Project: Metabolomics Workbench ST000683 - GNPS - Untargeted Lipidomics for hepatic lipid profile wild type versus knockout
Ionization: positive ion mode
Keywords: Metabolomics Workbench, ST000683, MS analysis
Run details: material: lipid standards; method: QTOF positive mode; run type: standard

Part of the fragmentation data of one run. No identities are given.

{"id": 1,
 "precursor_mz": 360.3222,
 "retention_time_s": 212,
 "mzs": [88.1126, 105.0338, 163.0745, 214.9534, 301.1402, 302.1421, 343.1519, 343.2269, 343.2924, 360.3233],
 "intensities": [3, 12, 55, 4, 19, 5, 15, 3, 4, 100]}

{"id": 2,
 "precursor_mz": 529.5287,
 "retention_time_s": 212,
 "mzs": [139.1216, 256.2626, 409.2626, 529.5303],
 "intensities": [1, 100, 2, 73]}

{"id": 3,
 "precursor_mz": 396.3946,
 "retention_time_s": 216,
 "mzs": [59.0628, 118.0882, 118.1223, 213.0586, 276.0603, 295.1905, 338.3389, 379.2193, 379.2578, 396.3953],
 "intensities": [93, 5, 14, 3, 7, 15, 5, 4, 4, 100]}

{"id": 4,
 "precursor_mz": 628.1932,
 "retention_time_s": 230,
 "mzs": [223.0628, 266.9986, 281.0500, 341.0169, 355.0697, 371.1006, 429.0881, 445.1190, 593.1569, 628.1931],
 "intensities": [25, 20, 20, 18, 88, 100, 15, 28, 8, 76]}

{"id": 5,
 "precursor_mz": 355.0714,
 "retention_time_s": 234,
 "mzs": [73.0482, 149.0226, 235.0444, 250.9668, 266.9991, 295.0675, 303.3020, 321.3152, 338.3411, 355.0695],
 "intensities": [5, 2, 4, 4, 24, 4, 5, 12, 100, 53]}

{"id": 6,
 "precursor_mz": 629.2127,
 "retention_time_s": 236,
 "mzs": [223.0629, 266.9986, 281.0506, 282.0517, 355.0689, 356.0689, 371.1006, 372.1021, 430.0889, 446.1190],
 "intensities": [23, 16, 16, 15, 58, 86, 63, 100, 18, 34]}

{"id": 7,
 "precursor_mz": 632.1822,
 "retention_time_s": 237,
 "mzs": [356.0700, 357.0662, 358.0733, 359.0677, 371.1009, 373.0966, 374.1006, 375.0960, 447.1167, 632.1882],
 "intensities": [12, 35, 12, 26, 11, 42, 21, 35, 11, 100]}

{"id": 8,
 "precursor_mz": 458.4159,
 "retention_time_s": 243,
 "mzs": [88.1136, 315.1813, 398.0666, 398.2937, 423.3318, 423.3841, 441.3222, 441.3575, 441.3851, 458.4187],
 "intensities": [81, 22, 6, 34, 7, 9, 40, 7, 9, 100]}

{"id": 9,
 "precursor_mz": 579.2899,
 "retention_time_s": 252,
 "mzs": [301.1395, 579.2922],
 "intensities": [100, 20]}

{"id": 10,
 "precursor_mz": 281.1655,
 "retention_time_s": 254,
 "mzs": [121.0280, 122.0320, 123.0345, 149.0227, 150.0259, 151.0277, 205.0854, 206.0896, 207.0903, 281.1648],
 "intensities": [4, 3, 3, 53, 80, 100, 4, 8, 18, 30]}

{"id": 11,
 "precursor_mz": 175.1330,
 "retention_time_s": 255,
 "mzs": [60.0577, 70.0669, 71.0504, 72.0820, 112.0874, 116.0707, 130.0974, 141.0648, 157.1076, 158.0924],
 "intensities": [20, 100, 2, 3, 5, 31, 23, 1, 5, 21]}

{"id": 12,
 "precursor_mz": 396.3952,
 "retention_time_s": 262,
 "mzs": [59.0627, 118.1207, 213.0632, 295.1927, 336.0318, 338.3528, 351.3354, 363.2371, 378.1331, 396.3929],
 "intensities": [68, 9, 3, 12, 4, 4, 3, 3, 3, 100]}

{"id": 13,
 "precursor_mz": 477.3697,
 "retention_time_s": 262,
 "mzs": [59.0628, 86.0724, 149.0267, 371.1042, 391.2888, 415.1657, 419.0673, 436.3828, 460.2732, 477.3696],
 "intensities": [29, 3, 1, 1, 2, 2, 1, 2, 4, 100]}

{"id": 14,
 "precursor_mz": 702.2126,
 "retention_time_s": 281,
 "mzs": [223.0619, 266.9986, 281.0493, 341.0169, 355.0695, 371.0999, 429.0874, 445.1181, 667.1749, 702.2127],
 "intensities": [12, 9, 15, 22, 49, 52, 38, 39, 13, 100]}

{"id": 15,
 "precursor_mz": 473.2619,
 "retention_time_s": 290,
 "mzs": [59.0628, 88.1129, 301.1434, 413.2629, 414.2458, 414.2714, 415.2622, 415.2968, 456.4047, 473.2626],
 "intensities": [8, 4, 8, 100, 2, 7, 3, 4, 3, 87]}

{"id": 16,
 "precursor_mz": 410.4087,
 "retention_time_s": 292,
 "mzs": [59.0626, 132.1374, 149.0234, 150.0263, 151.0279, 167.0337, 281.1605, 393.2919, 393.3772, 410.4087],
 "intensities": [36, 46, 59, 56, 34, 10, 9, 97, 12, 100]}

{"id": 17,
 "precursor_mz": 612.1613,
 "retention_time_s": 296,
 "mzs": [207.0285, 223.0620, 267.0010, 281.0520, 297.0826, 299.0626, 355.0702, 371.1023, 595.1351, 612.1616],
 "intensities": [10, 17, 11, 87, 36, 11, 78, 37, 16, 100]}

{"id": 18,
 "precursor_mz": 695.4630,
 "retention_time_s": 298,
 "mzs": [71.0612, 254.2461, 578.6857, 579.5458, 580.5384, 695.4600],
 "intensities": [3, 1, 1, 1, 100, 42]}

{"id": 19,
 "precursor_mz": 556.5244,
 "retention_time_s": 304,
 "mzs": [133.0860, 177.1101, 269.1011, 283.2632, 371.2256, 413.2587, 539.3395, 539.4134, 539.4645, 556.5300],
 "intensities": [1, 1, 1, 28, 7, 1, 1, 6, 1, 100]}

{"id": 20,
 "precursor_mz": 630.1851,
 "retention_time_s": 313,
 "mzs": [207.0322, 223.0632, 266.9965, 281.0505, 341.0157, 352.3580, 355.0681, 371.1006, 445.1242, 630.1895],
 "intensities": [9, 20, 13, 19, 6, 19, 63, 73, 6, 100]}

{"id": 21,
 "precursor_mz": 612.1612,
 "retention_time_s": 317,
 "mzs": [207.0319, 223.0630, 266.9995, 281.0511, 297.0821, 299.0623, 355.0688, 373.0800, 595.1359, 612.1616],
 "intensities": [13, 27, 7, 100, 63, 10, 92, 8, 27, 87]}

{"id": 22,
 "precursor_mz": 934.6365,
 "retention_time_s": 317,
 "mzs": [471.2384, 527.3005, 581.2368, 637.3024, 675.3544, 693.3631, 731.4125, 749.4270, 805.4899, 934.6403],
 "intensities": [5, 9, 5, 8, 5, 12, 7, 20, 7, 100]}

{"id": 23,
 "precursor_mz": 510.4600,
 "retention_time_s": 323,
 "mzs": [59.0628, 182.1129, 184.0714, 241.1115, 452.4093, 469.3290, 469.3607, 475.3835, 493.3922, 510.4619],
 "intensities": [16, 2, 3, 1, 2, 10, 2, 2, 4, 100]}

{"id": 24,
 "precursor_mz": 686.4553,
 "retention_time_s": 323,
 "mzs": [113.1332, 149.0225, 167.0328, 205.0844, 261.1490, 279.1584, 296.1846, 391.2824, 408.3134, 523.4244],
 "intensities": [2, 37, 7, 9, 3, 34, 1, 100, 4, 2]}

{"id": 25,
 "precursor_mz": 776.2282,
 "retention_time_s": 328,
 "mzs": [266.9998, 281.0521, 341.0191, 355.0714, 371.1024, 429.0903, 445.1217, 503.1094, 741.1964, 776.2342],
 "intensities": [8, 21, 19, 45, 49, 26, 28, 19, 22, 100]}

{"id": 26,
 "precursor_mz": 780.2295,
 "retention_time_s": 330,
 "mzs": [283.0487, 356.0702, 357.0672, 372.1006, 373.0990, 374.0992, 431.0869, 447.1181, 745.1921, 780.2285],
 "intensities": [5, 5, 12, 5, 13, 6, 7, 7, 14, 100]}

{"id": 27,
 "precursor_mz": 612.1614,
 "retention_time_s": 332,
 "mzs": [207.0321, 223.0654, 266.9940, 281.0520, 297.0805, 355.0706, 371.0983, 505.0875, 595.1306, 612.1664],
 "intensities": [11, 19, 7, 57, 24, 66, 13, 9, 23, 100]}

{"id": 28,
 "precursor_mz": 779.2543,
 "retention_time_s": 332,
 "mzs": [355.0703, 356.0715, 357.0671, 358.0698, 371.0988, 372.1017, 373.0980, 374.0987, 447.1200, 744.1901],
 "intensities": [58, 70, 73, 47, 56, 83, 77, 56, 51, 100]}

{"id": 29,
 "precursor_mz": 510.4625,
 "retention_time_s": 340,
 "mzs": [59.0622, 184.0725, 219.0862, 452.4175, 469.3255, 492.3283, 493.3955, 493.4254, 493.4548, 510.4623],
 "intensities": [11, 5, 3, 2, 24, 2, 3, 4, 2, 100]}

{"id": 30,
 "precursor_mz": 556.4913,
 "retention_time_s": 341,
 "mzs": [88.1126, 371.2297, 469.3519, 496.9867, 500.3176, 500.3427, 521.3719, 521.4596, 539.4078, 556.4945],
 "intensities": [34, 9, 2, 2, 2, 2, 2, 2, 9, 100]}

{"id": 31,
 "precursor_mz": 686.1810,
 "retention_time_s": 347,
 "mzs": [149.0225, 167.0345, 205.0854, 279.1587, 281.0545, 355.0701, 371.1004, 391.2838, 429.0903, 686.1810],
 "intensities": [30, 7, 9, 34, 7, 30, 28, 100, 6, 55]}

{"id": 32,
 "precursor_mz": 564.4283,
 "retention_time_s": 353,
 "mzs": [120.9951, 193.0158, 211.0267, 289.1824, 361.1894, 361.2050, 379.2152, 547.3251, 547.3954, 564.4291],
 "intensities": [25, 16, 7, 16, 4, 10, 21, 5, 91, 100]}

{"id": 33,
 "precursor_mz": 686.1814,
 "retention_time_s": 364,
 "mzs": [223.0626, 266.9987, 279.1585, 281.0508, 297.0821, 355.0697, 371.1013, 391.2844, 429.0879, 686.1815],
 "intensities": [10, 9, 5, 22, 9, 75, 56, 14, 12, 100]}

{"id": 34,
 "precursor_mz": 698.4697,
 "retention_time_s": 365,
 "mzs": [88.1131, 119.0856, 413.3246, 547.3985, 561.3758, 663.4630, 681.4672],
 "intensities": [3, 13, 2, 4, 2, 1, 100]}

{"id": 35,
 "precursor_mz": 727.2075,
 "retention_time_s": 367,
 "mzs": [59.0628, 336.1210, 449.3594, 453.3389, 603.0577, 604.9226, 664.9120, 667.0173, 692.2708, 727.2053],
 "intensities": [11, 1, 12, 2, 1, 1, 2, 1, 1, 100]}

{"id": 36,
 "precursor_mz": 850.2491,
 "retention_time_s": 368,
 "mzs": [266.9988, 281.0514, 341.0180, 355.0702, 371.1013, 429.0884, 445.1197, 503.1069, 815.2123, 850.2482],
 "intensities": [7, 15, 16, 56, 45, 23, 28, 9, 24, 100]}

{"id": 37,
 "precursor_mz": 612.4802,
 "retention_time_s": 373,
 "mzs": [223.0960, 225.1110, 251.0914, 269.1014, 477.3915, 500.2361, 521.3823, 539.3928, 556.3048, 612.4849],
 "intensities": [10, 7, 22, 43, 13, 6, 7, 60, 7, 100]}

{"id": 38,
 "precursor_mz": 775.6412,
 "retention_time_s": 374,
 "mzs": [184.0730, 699.5773, 717.5887, 775.6429],
 "intensities": [22, 1, 100, 16]}

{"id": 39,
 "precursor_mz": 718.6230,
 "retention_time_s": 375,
 "mzs": [86.0979, 125.0002, 184.0730, 185.0761, 700.5807, 716.3021],
 "intensities": [2, 4, 100, 33, 9, 4]}

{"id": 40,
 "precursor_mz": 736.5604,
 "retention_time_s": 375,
 "mzs": [294.2747, 469.7997, 516.5078, 517.5213, 534.5253, 535.5236, 696.4677, 707.0224, 707.5227, 736.5613],
 "intensities": [1, 2, 6, 2, 8, 2, 3, 7, 3, 100]}

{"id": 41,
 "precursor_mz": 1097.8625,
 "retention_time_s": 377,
 "mzs": [556.4968, 680.4581, 680.4977, 739.5678, 740.5398, 740.5707, 741.5818, 1038.5286, 1097.8525],
 "intensities": [3, 3, 19, 100, 4, 17, 1, 1, 93]}

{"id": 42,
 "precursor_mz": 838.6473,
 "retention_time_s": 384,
 "mzs": [88.1148, 579.5215, 580.5215, 582.1168, 740.5874, 761.4864, 773.5604, 807.9514, 821.5298, 838.6504],
 "intensities": [3, 3, 3, 2, 7, 3, 3, 1, 2, 100]}

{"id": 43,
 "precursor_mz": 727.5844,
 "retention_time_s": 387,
 "mzs": [59.0626, 175.1279, 337.1040, 337.2369, 449.3639, 631.5032, 667.3589, 692.5795, 697.7111, 727.5788],
 "intensities": [5, 2, 1, 1, 9, 1, 1, 2, 1, 100]}

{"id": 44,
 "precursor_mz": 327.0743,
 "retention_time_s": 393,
 "mzs": [88.1112, 98.9832, 153.0706, 174.9917, 215.0212, 233.0412, 251.0022, 286.1722, 295.2135, 327.0772],
 "intensities": [4, 20, 4, 14, 6, 8, 18, 4, 5, 100]}

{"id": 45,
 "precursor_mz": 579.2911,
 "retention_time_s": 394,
 "mzs": [253.2496, 301.1411, 579.2934],
 "intensities": [1, 100, 21]}

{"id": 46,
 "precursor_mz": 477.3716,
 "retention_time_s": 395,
 "mzs": [59.0632, 86.0717, 133.0827, 219.0818, 415.1714, 417.0131, 459.3952, 460.2739, 460.2961, 460.3540],
 "intensities": [100, 48, 28, 37, 27, 48, 29, 77, 54, 22]}

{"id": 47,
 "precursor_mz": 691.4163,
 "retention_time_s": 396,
 "mzs": [301.1406, 413.2653, 691.4155],
 "intensities": [29, 100, 33]}

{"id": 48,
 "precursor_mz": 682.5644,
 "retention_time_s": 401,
 "mzs": [88.1132, 175.1252, 553.3420, 567.5087, 609.3688, 609.3959, 622.8991, 647.5191, 665.4644, 682.5674],
 "intensities": [20, 3, 12, 4, 4, 8, 3, 4, 30, 100]}

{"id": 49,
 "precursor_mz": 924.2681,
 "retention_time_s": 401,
 "mzs": [281.0500, 341.0175, 355.0695, 371.1006, 429.0880, 445.1195, 503.1069, 519.1376, 889.2308, 924.2676],
 "intensities": [10, 14, 38, 41, 34, 26, 6, 6, 23, 100]}

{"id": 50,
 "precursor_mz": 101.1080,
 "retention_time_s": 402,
 "mzs": [55.0596, 59.0627, 60.0461, 60.0858, 101.1071],
 "intensities": [1, 41, 10, 2, 100]}

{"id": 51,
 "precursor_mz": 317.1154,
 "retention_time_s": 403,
 "mzs": [98.9717, 128.9525, 154.9336, 197.0779, 214.9597, 235.0429, 240.1018, 256.9720, 257.1012, 317.1165],
 "intensities": [9, 4, 4, 10, 13, 7, 5, 25, 11, 100]}

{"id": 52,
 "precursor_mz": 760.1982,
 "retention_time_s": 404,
 "mzs": [207.0302, 223.0654, 267.0006, 281.0519, 341.0184, 355.0710, 371.1017, 429.0861, 445.1214, 760.2023],
 "intensities": [3, 6, 8, 10, 6, 43, 54, 13, 9, 100]}

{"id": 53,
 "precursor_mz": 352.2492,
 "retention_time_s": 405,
 "mzs": [74.0979, 86.0955, 88.1161, 205.0878, 279.0936, 352.2466],
 "intensities": [100, 4, 2, 2, 9, 63]}

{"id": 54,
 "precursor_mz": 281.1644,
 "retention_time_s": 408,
 "mzs": [121.0287, 122.0321, 123.0336, 149.0226, 150.0255, 151.0281, 205.0845, 206.0900, 207.0905, 281.1648],
 "intensities": [4, 4, 3, 58, 83, 100, 4, 7, 20, 27]}

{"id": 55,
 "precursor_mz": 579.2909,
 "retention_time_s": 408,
 "mzs": [253.2504, 301.1404, 579.2918],
 "intensities": [2, 100, 19]}

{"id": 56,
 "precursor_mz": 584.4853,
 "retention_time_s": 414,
 "mzs": [139.0380, 223.0963, 279.1576, 465.3887, 493.3824, 507.3292, 549.4523, 567.4491, 567.4791, 584.4844],
 "intensities": [5, 16, 4, 5, 7, 8, 100, 14, 6, 63]}

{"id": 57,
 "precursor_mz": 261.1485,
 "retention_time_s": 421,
 "mzs": [71.9543, 98.9703, 98.9780, 99.9763, 140.0019, 141.0018, 158.9977, 160.0002, 160.0367, 200.0579],
 "intensities": [22, 33, 97, 23, 40, 60, 63, 100, 61, 40]}

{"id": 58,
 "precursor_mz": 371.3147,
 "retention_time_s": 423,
 "mzs": [59.0629, 101.0623, 111.0430, 129.0545, 147.0662, 179.0892, 197.0981, 241.1753, 259.1925, 371.3110],
 "intensities": [80, 24, 33, 76, 28, 18, 37, 22, 36, 100]}

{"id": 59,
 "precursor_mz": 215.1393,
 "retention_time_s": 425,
 "mzs": [67.0617, 69.9622, 89.0339, 113.9512, 131.0790, 131.9605, 154.9339, 154.9763, 173.1267, 180.0685],
 "intensities": [12, 15, 7, 100, 14, 14, 7, 97, 29, 8]}

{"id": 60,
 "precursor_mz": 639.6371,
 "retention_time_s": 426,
 "mzs": [88.1132, 252.2694, 264.2679, 282.2761, 516.5132, 534.5212, 552.5345, 637.5972, 639.6395],
 "intensities": [35, 1, 8, 1, 2, 27, 10, 1, 100]}

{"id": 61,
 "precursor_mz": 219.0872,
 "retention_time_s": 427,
 "mzs": [71.9509, 98.9749, 99.9783, 119.0847, 133.0978, 158.9977, 159.0317, 159.0757, 203.1429, 219.0855],
 "intensities": [3, 100, 3, 7, 2, 22, 50, 3, 9, 5]}

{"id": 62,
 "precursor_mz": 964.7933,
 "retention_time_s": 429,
 "mzs": [413.2649, 574.5176, 964.7961],
 "intensities": [18, 100, 54]}

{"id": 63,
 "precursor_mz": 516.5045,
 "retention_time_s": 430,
 "mzs": [264.2678, 270.2754],
 "intensities": [100, 1]}

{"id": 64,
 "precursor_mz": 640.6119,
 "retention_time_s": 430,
 "mzs": [88.1133, 89.1165, 264.2686, 265.2694, 534.5206, 535.5275, 552.5350, 553.5350, 574.5219, 596.4973],
 "intensities": [100, 16, 34, 10, 72, 55, 28, 24, 8, 19]}

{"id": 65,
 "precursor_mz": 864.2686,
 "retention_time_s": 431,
 "mzs": [237.0779, 281.0522, 341.0192, 355.0695, 371.0977, 429.0934, 445.1153, 815.1932, 815.2219, 864.2676],
 "intensities": [7, 8, 6, 29, 18, 6, 10, 10, 7, 100]}

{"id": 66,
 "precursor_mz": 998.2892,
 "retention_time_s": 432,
 "mzs": [281.0505, 341.0173, 355.0694, 371.1004, 429.0876, 445.1190, 503.1064, 519.1379, 963.2479, 998.2847],
 "intensities": [10, 10, 27, 30, 23, 21, 12, 4, 19, 100]}

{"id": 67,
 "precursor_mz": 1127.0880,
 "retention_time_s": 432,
 "mzs": [574.5156, 575.5200],
 "intensities": [100, 99]}

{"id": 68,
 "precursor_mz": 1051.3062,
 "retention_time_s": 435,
 "mzs": [71.0621, 575.5289, 576.5126, 762.6013, 764.5146, 764.5431, 784.5844, 785.5953, 991.4402, 1051.3176],
 "intensities": [7, 3, 2, 4, 3, 2, 12, 9, 2, 100]}

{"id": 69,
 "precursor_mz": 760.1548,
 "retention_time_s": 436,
 "mzs": [445.2053, 492.3310, 492.3569, 579.5351, 603.8995, 628.2750, 671.3091, 715.4664, 739.0274, 758.4818],
 "intensities": [7, 8, 11, 100, 6, 20, 11, 9, 9, 7]}

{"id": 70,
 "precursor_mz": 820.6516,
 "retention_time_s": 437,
 "mzs": [184.0732, 762.5998, 820.6536],
 "intensities": [12, 100, 20]}

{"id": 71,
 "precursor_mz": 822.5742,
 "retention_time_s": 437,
 "mzs": [184.0725, 185.0759, 186.0773, 580.5357, 721.5533, 762.6106, 763.6044, 764.6064, 784.5841],
 "intensities": [8, 2, 1, 2, 2, 1, 14, 100, 1]}

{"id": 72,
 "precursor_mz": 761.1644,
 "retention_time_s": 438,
 "mzs": [184.0731, 492.3452, 579.5278, 580.5388, 580.5573, 625.9087, 628.2569, 671.3148, 715.4605, 759.4915],
 "intensities": [28, 58, 100, 58, 21, 19, 36, 24, 25, 21]}

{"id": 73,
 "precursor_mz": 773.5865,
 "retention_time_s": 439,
 "mzs": [146.9801, 184.0720, 492.3417, 579.5327, 601.5175, 725.5071, 762.5930, 763.5899, 763.6240, 773.5894],
 "intensities": [1, 10, 2, 2, 6, 7, 100, 8, 5, 18]}

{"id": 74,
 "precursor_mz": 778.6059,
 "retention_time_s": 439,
 "mzs": [59.0631, 473.3207, 579.5338, 720.5533, 743.6248, 761.6416, 778.6064],
 "intensities": [2, 1, 51, 30, 3, 1, 100]}

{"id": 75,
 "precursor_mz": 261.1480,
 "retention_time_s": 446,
 "mzs": [98.9756, 99.9781, 140.0032, 141.0074, 158.9951, 159.0299, 160.0040, 160.0342, 201.0758, 244.1129],
 "intensities": [100, 20, 40, 24, 29, 17, 11, 16, 10, 13]}

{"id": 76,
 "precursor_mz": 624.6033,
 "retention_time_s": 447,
 "mzs": [59.0620, 88.1166, 295.2244, 327.2484, 492.3471, 589.5933, 607.3925, 607.4741, 607.5124, 624.5978],
 "intensities": [10, 3, 2, 4, 5, 3, 3, 3, 3, 100]}

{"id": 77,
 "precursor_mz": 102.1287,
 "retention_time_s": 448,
 "mzs": [57.0718, 58.0673, 60.0464, 60.0826, 61.0651, 72.0839, 74.0973, 84.0810, 102.1269],
 "intensities": [1, 3, 76, 31, 1, 1, 2, 1, 100]}

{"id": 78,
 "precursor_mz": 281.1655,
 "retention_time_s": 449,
 "mzs": [121.0296, 122.0315, 123.0349, 149.0237, 150.0262, 151.0282, 205.0880, 206.0886, 207.0915, 281.1645],
 "intensities": [5, 4, 6, 61, 86, 100, 5, 7, 19, 26]}

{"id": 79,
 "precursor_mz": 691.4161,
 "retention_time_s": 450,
 "mzs": [301.1400, 413.2636, 691.4167],
 "intensities": [29, 100, 27]}

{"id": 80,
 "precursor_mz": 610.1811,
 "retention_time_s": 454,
 "mzs": [266.9990, 281.0503, 313.2733, 337.2707, 339.2862, 355.0704, 400.9948, 415.0467, 575.5063, 610.1835],
 "intensities": [9, 13, 10, 7, 6, 51, 6, 6, 30, 100]}

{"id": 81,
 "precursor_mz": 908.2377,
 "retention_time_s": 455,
 "mzs": [281.0567, 341.0222, 355.0687, 371.0917, 371.1173, 445.1167, 663.4492, 664.4252, 873.4700, 908.2374],
 "intensities": [10, 7, 18, 13, 7, 11, 14, 6, 12, 100]}

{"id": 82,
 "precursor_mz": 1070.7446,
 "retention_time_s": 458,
 "mzs": [495.2721, 551.3226, 551.3441, 607.3878, 663.4531, 680.4750, 1070.7535],
 "intensities": [2, 2, 1, 11, 100, 29, 15]}

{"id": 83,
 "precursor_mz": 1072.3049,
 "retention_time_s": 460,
 "mzs": [281.0504, 341.0166, 355.0700, 371.1008, 429.0877, 445.1201, 503.1078, 519.1373, 1037.2671, 1072.3080],
 "intensities": [5, 6, 18, 16, 12, 11, 5, 2, 13, 100]}

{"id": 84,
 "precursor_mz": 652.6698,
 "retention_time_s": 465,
 "mzs": [88.1127, 297.2803, 301.1349, 301.1460, 311.2912, 452.9813, 565.5713, 635.4400, 635.6055, 652.6649],
 "intensities": [9, 4, 1, 1, 3, 1, 12, 1, 1, 100]}

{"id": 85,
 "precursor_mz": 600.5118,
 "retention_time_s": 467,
 "mzs": [183.1743, 309.2758, 327.2558, 355.2824, 383.3153, 411.3468, 439.3792, 467.4084, 495.4380, 583.5116],
 "intensities": [7, 8, 24, 40, 100, 16, 58, 28, 18, 8]}

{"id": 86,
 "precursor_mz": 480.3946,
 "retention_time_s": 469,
 "mzs": [88.1121, 89.1166, 90.1163, 167.9884, 167.9968, 210.1418, 281.0459, 379.1526, 462.2362, 480.3921],
 "intensities": [83, 23, 4, 12, 5, 3, 3, 3, 8, 100]}

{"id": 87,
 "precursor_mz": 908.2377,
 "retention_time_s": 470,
 "mzs": [266.9994, 281.0514, 297.0832, 341.0181, 355.0692, 371.0994, 429.0876, 445.1212, 519.1442, 908.2360],
 "intensities": [2, 5, 2, 5, 17, 19, 8, 12, 2, 100]}

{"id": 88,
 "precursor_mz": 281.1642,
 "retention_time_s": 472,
 "mzs": [121.0288, 122.0322, 123.0345, 149.0226, 150.0267, 151.0281, 205.0856, 206.0909, 207.0916, 281.1660],
 "intensities": [5, 3, 4, 61, 81, 100, 4, 8, 15, 25]}

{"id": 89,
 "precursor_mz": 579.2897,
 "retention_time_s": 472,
 "mzs": [301.1417, 579.2911],
 "intensities": [100, 16]}

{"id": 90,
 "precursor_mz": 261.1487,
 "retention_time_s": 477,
 "mzs": [98.9770, 99.9773, 125.9857, 139.9980, 142.0228, 158.9919, 159.0301, 159.9999, 160.0340, 201.0980],
 "intensities": [100, 42, 13, 18, 14, 29, 41, 24, 43, 11]}

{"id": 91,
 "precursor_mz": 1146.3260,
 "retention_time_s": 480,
 "mzs": [281.0509, 341.0175, 355.0695, 371.1000, 429.0881, 445.1194, 503.1046, 519.1376, 1111.2893, 1146.3241],
 "intensities": [5, 5, 16, 16, 14, 12, 5, 2, 15, 100]}

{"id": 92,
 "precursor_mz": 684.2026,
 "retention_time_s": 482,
 "mzs": [147.0649, 207.0302, 221.0833, 266.9993, 281.0502, 341.0174, 355.0696, 400.9846, 429.0877, 684.2006],
 "intensities": [2, 3, 6, 3, 4, 21, 13, 2, 33, 100]}

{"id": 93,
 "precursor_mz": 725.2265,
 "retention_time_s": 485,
 "mzs": [59.0632, 335.1245, 413.2707, 496.2722, 553.3256, 578.5234, 643.5289, 664.4423, 665.4598, 725.2305],
 "intensities": [10, 18, 12, 7, 7, 6, 12, 9, 54, 100]}

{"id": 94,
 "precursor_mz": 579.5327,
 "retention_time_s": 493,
 "mzs": [253.2491, 301.1409, 579.5323],
 "intensities": [1, 100, 59]}

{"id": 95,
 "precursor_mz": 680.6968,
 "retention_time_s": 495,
 "mzs": [383.1449, 439.2029, 495.2649, 551.3274, 607.3889, 663.4529, 664.4615, 680.7051],
 "intensities": [1, 4, 18, 20, 32, 100, 1, 2]}

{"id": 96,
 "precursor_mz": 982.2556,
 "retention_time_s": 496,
 "mzs": [266.9966, 281.0495, 341.0172, 355.0696, 371.1007, 429.0875, 445.1195, 503.1043, 519.1366, 982.2578],
 "intensities": [2, 4, 4, 13, 15, 7, 11, 2, 2, 100]}

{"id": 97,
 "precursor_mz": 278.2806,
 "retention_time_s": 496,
 "mzs": [98.9745, 121.0276, 149.0231, 158.0116, 205.0861, 218.0361, 218.0696],
 "intensities": [7, 3, 100, 16, 23, 2, 2]}

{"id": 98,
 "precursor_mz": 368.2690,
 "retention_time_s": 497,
 "mzs": [88.1119, 89.1164, 90.1167, 102.1319, 199.9657, 232.9954, 285.1939, 323.3145, 351.2314, 368.2654],
 "intensities": [100, 53, 6, 4, 14, 2, 3, 9, 7, 96]}

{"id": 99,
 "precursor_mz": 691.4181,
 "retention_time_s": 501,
 "mzs": [301.1410, 413.2656, 691.4182],
 "intensities": [33, 100, 33]}

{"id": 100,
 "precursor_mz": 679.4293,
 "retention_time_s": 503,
 "mzs": [399.1236, 455.1801, 511.2416, 567.3044, 581.5340, 619.5217, 623.3680, 662.4471, 662.4744, 663.4556],
 "intensities": [4, 13, 100, 43, 15, 3, 42, 4, 3, 10]}

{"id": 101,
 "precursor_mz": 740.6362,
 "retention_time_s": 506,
 "mzs": [439.3394, 453.3603, 467.3723, 495.4080, 551.4979, 565.5162, 680.9504, 681.5163, 723.4349, 740.6396],
 "intensities": [7, 6, 60, 4, 25, 5, 3, 3, 2, 100]}

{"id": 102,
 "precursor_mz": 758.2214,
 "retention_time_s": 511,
 "mzs": [147.0652, 207.0318, 221.0835, 281.0510, 341.0177, 355.0701, 415.0369, 429.0888, 503.1072, 758.2219],
 "intensities": [2, 2, 4, 18, 9, 6, 6, 10, 15, 100]}

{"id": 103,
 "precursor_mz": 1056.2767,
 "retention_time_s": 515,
 "mzs": [266.9971, 281.0489, 341.0156, 355.0694, 371.0993, 429.0872, 445.1190, 503.1069, 519.1380, 1056.2754],
 "intensities": [2, 4, 5, 13, 18, 8, 11, 2, 2, 100]}

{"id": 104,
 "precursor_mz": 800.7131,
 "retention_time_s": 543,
 "mzs": [102.1283, 392.2895, 393.2909, 481.4270, 530.1675, 699.5021, 699.5994, 701.5992, 783.6000, 800.7115],
 "intensities": [11, 2, 1, 1, 1, 1, 3, 1, 1, 100]}

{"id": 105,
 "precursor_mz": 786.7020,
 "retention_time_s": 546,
 "mzs": [88.1122, 207.9977, 579.5245, 579.5516, 601.4914, 601.5172, 699.4763, 699.5982, 726.9376, 786.6973],
 "intensities": [9, 9, 6, 3, 2, 2, 4, 2, 1, 100]}

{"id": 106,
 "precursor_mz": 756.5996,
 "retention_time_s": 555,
 "mzs": [337.2420, 397.2942, 416.3062, 636.5300, 696.5857, 756.6074],
 "intensities": [18, 2, 1, 1, 30, 100]}

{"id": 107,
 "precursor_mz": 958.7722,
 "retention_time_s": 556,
 "mzs": [301.1416, 663.4521, 680.6229, 958.7719],
 "intensities": [27, 2, 100, 37]}

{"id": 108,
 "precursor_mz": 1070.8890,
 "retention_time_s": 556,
 "mzs": [413.2655, 414.2796, 663.4357, 663.4635, 679.6224, 680.4954, 680.6224, 1070.8953],
 "intensities": [98, 1, 1, 2, 1, 1, 100, 89]}

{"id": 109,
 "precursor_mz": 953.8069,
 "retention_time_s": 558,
 "mzs": [149.0245, 205.0866, 279.1581, 360.3521, 640.6270, 658.6320, 675.6653, 846.5604, 917.5502, 953.8052],
 "intensities": [4, 8, 24, 7, 100, 8, 48, 5, 5, 8]}

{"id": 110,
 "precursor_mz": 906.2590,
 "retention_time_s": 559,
 "mzs": [221.0834, 281.0506, 295.1038, 341.0171, 355.0696, 415.0376, 429.0887, 503.1082, 889.2377, 906.2595],
 "intensities": [4, 4, 1, 5, 13, 1, 20, 2, 1, 100]}

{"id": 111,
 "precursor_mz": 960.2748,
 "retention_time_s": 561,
 "mzs": [301.1379, 302.1419, 680.6014, 680.6299, 681.6171, 682.6236, 925.7760, 925.8256, 943.7746, 960.2834],
 "intensities": [21, 19, 12, 19, 67, 100, 23, 12, 12, 55]}

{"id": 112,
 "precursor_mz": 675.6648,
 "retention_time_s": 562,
 "mzs": [360.3517, 640.6278, 658.6368, 675.6653],
 "intensities": [15, 100, 2, 12]}

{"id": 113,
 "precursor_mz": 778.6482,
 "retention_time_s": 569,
 "mzs": [193.0157, 221.0471, 461.2944, 473.3294, 489.3201, 725.6112, 731.5903, 743.6161, 761.6288, 778.6581],
 "intensities": [3, 18, 6, 25, 3, 10, 3, 100, 11, 76]}

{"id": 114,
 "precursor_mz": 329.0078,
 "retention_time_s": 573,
 "mzs": [88.1138, 98.9840, 102.1273, 174.9935, 176.9908, 181.0489, 250.9983, 252.9974, 312.3191, 329.0058],
 "intensities": [9, 100, 9, 41, 20, 9, 22, 43, 30, 95]}

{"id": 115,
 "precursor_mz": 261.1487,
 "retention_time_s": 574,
 "mzs": [98.9748, 99.9797, 140.0020, 141.0010, 141.0401, 159.0325, 160.0017, 160.0339, 201.0680, 242.9672],
 "intensities": [100, 36, 31, 18, 24, 24, 19, 40, 36, 19]}

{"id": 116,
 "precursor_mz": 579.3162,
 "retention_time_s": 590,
 "mzs": [301.1408],
 "intensities": [100]}

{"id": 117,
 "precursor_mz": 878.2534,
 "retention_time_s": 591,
 "mzs": [223.0637, 281.0511, 297.0808, 341.0166, 355.0692, 371.1016, 429.0867, 445.1209, 503.1056, 878.2520],
 "intensities": [19, 38, 21, 26, 92, 100, 45, 43, 17, 95]}

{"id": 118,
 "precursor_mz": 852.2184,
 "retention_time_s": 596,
 "mzs": [546.7568, 547.7642, 548.7728, 549.7777, 611.8771, 612.8810, 613.8868, 801.6346, 817.6531, 852.2260],
 "intensities": [2, 23, 22, 11, 15, 10, 4, 4, 5, 100]}
